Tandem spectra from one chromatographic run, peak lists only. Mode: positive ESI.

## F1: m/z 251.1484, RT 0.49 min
231.100:12 133.018:9 122.031:15 119.012:11 117.034:14 93.025:29 91.033:14 84.062:9 83.043:82 82.035:100 81.028:82 78.999:14 71.032:14 70.052:34 70.035:15 69.034:9 68.037:15 66.020:21 65.023:18 56.038:62 55.030:13 54.009:13

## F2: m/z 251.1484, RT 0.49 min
110.044:19 98.037:18 95.040:13 94.017:15 93.025:20 91.035:13 83.043:100 82.036:60 81.027:39 79.039:14 78.025:25 72.922:13 70.052:20 69.028:24 66.021:40 57.039:21 56.038:63 55.923:16 55.029:15 55.018:13 54.973:21 54.023:44

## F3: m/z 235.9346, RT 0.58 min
119.051:3 117.056:2 113.905:4 96.963:9 95.061:7 89.901:2 88.914:16 87.904:23 80.032:3 74.932:5 73.935:2 72.937:100 70.959:4 65.037:13 59.932:3 57.933:3 56.940:15 55.934:71 51.022:9

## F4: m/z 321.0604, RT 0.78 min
230.116:34 135.087:46 132.077:29 128.046:44 126.051:34 121.067:30 110.971:53 110.067:33 108.992:28 103.050:55 99.979:46 97.970:56 93.043:59 84.956:58 84.066:42 82.976:65 78.033:47 77.038:84 69.031:50 68.963:56 61.009:100 56.048:48

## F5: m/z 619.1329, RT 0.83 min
523.649:8 357.083:5 325.997:5 300.836:12 284.984:6 273.127:7 271.011:15 242.155:6 211.093:7 174.987:22 169.019:11 159.024:100 154.940:16 108.968:22 97.027:10 76.028:12 75.024:30

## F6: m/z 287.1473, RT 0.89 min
195.072:5 183.069:4 182.059:5 181.048:10 167.034:13 155.045:4 140.025:6 123.052:5 120.060:4 105.034:5 103.038:9 82.039:14 81.033:89 79.043:4 78.020:5 77.027:14 59.052:6 56.040:5 55.033:30 54.026:100 52.011:7 51.015:5

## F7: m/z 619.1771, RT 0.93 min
357.039:13 356.052:5 355.042:29 314.898:3 297.941:3 295.974:3 239.976:6 238.980:44 237.984:8 236.983:60 228.994:3 226.984:6 225.980:3 223.901:4 210.980:25 210.011:2 209.987:8 208.982:100 172.889:3 146.956:3 145.055:19 64.916:4

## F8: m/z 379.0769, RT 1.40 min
305.036:9 235.110:11 224.013:19 198.088:9 189.041:11 186.034:9 163.058:19 148.052:11 128.054:7 127.034:18 116.046:15 111.077:9 98.051:15 91.042:18 84.070:14 80.042:4 79.046:7 70.057:100 69.064:17 58.058:24 56.022:20 55.035:12

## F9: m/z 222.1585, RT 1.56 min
141.036:14 140.035:12 140.022:14 127.038:10 122.053:23 113.028:10 91.042:36 89.035:8 82.046:19 65.032:21 65.016:3 63.013:27 58.059:100 56.050:8 55.048:52 54.950:9 54.035:35 53.032:57

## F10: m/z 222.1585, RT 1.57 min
167.046:11 151.031:5 135.022:10 128.045:10 127.042:8 125.011:5 120.070:8 106.056:16 94.050:10 91.041:10 87.010:7 84.034:10 80.041:13 79.042:8 77.032:10 68.043:7 67.046:12 66.025:10 58.057:8 55.048:100 54.027:9 51.013:13

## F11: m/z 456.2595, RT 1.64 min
339.121:13 338.126:25 311.104:22 310.098:67 309.095:13 308.093:19 297.101:26 296.098:41 295.089:51 294.081:31 293.075:40 219.079:14 218.060:16 206.068:23 205.063:66 204.058:100 192.058:26 167.052:25 130.051:69 129.040:14 116.038:13 107.048:29

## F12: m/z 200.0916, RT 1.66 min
141.055:14 131.043:13 129.051:14 120.035:22 105.040:13 104.046:22 102.030:25 92.023:16 89.039:16 80.048:34 79.053:13 78.027:24 77.036:54 77.025:25 67.042:24 66.038:16 66.031:20 65.040:16 65.012:26 53.038:45 51.022:100 50.013:18

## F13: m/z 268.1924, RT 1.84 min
182.060:13 169.063:13 168.060:37 167.053:100 166.047:18 143.056:10 139.038:13 132.052:11 128.046:14 119.056:10 118.050:63 117.044:25 107.049:31 104.036:13 93.047:10 91.044:39 90.033:11 80.040:16 77.029:38 66.038:23 65.032:33 51.016:11

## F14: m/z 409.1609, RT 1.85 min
325.088:54 297.128:20 232.074:31 213.118:84 201.099:25 182.076:20 172.054:21 168.071:29 168.058:30 167.056:40 167.044:38 152.839:31 146.077:44 145.074:83 144.027:23 136.064:35 112.958:41 92.927:75 91.042:100 78.026:35 67.046:23 57.063:24

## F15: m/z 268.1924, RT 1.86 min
183.074:21 182.072:14 169.065:33 168.061:77 167.053:100 166.044:61 154.046:20 140.037:19 139.035:14 129.056:17 128.044:33 118.051:92 117.042:43 106.055:18 93.046:34 91.042:75 80.039:44 77.029:73 66.037:38 65.032:41 53.031:23 51.016:14

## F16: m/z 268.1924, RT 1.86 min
169.065:27 168.060:69 167.054:100 166.048:18 154.048:11 139.039:8 129.054:18 128.048:8 127.041:12 119.053:11 118.051:46 117.042:26 107.048:13 104.037:10 93.045:21 91.043:47 80.040:33 78.033:14 77.030:65 66.038:23 65.032:20 51.017:18

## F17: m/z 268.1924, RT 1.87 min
182.074:18 181.057:12 169.070:14 168.061:31 167.054:100 166.044:38 154.049:9 129.051:13 128.048:16 118.051:74 117.045:24 106.053:17 93.051:9 91.044:51 80.040:26 79.045:13 78.033:10 77.030:48 68.040:10 66.040:16 65.030:22 51.016:12

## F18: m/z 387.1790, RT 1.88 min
130.063:2 117.986:2 106.063:6 105.058:100 104.047:3 103.042:24 93.057:2 91.043:9 79.045:41 78.032:3 77.030:39 65.032:2

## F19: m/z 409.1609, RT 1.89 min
311.116:42 253.046:13 243.073:33 219.066:58 206.045:40 197.089:15 188.106:11 182.063:44 167.051:100 165.050:34 161.072:16 118.052:59 118.025:56 115.042:28 112.055:17 108.067:42 99.108:12 91.044:36 79.042:45 77.033:20 67.009:26 53.032:17

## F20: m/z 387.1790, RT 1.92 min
119.035:2 106.062:14 105.058:100 104.048:2 103.043:22 93.059:3 91.043:7 80.050:4 79.045:43 78.033:6 77.030:56 65.031:3 51.017:4

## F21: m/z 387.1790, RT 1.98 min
106.060:17 105.059:100 104.048:6 103.042:25 92.047:4 91.044:5 88.011:3 80.050:3 79.045:42 78.032:6 77.030:45 65.030:5 51.016:3

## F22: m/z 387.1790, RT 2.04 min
106.063:10 105.058:100 103.042:22 92.049:4 91.044:2 79.045:43 78.032:6 77.030:46 65.031:6 57.028:3 53.031:4

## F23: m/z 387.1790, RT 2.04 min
264.946:2 119.036:3 107.066:2 106.060:14 105.058:100 103.043:20 91.043:4 80.047:2 79.045:51 78.032:3 77.030:57 65.031:7 58.056:5 51.016:9

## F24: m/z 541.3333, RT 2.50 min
514.393:84 513.432:18 513.407:12 498.384:44 371.314:13 355.279:21 343.272:41 341.270:30 315.225:21 242.301:37 242.111:17 228.088:16 226.155:20 198.152:100 184.140:42 169.140:15 169.073:50 167.095:31 93.081:35 81.081:31 67.063:19 55.063:27

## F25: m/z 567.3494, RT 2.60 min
302.183:21 163.031:22 121.025:5 120.962:22 102.051:62 95.048:11 91.014:22 85.993:15 84.994:57 73.000:16 71.057:32 71.022:40 70.982:31 69.042:43 59.033:14 57.046:100 57.008:50

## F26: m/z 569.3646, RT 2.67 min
498.293:17 485.344:4 397.143:29 356.213:21 343.214:7 325.167:4 323.137:18 311.289:18 267.138:41 158.098:15 132.099:13 122.054:38 101.048:38 88.073:49 71.085:20 70.071:26 58.072:13 57.073:100

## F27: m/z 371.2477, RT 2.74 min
355.209:3 341.180:2 340.188:27 339.184:100 326.166:4 325.168:7 324.168:2 324.154:3 185.110:4 184.112:13 183.100:2 182.094:8 158.096:7 157.088:20 118.062:2

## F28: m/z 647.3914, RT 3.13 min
460.381:8 337.248:30 319.783:5 291.152:14 279.183:11 273.136:25 249.142:12 219.166:30 149.081:41 106.070:17 105.065:45 95.085:19 93.067:23 87.086:38 87.043:20 70.068:100 69.033:26 61.026:28

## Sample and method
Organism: Antarctic bacteria
Instrument: Agilent QTOF
Medium: YES
Treatment: sodium nitroprusside (SNP)
Data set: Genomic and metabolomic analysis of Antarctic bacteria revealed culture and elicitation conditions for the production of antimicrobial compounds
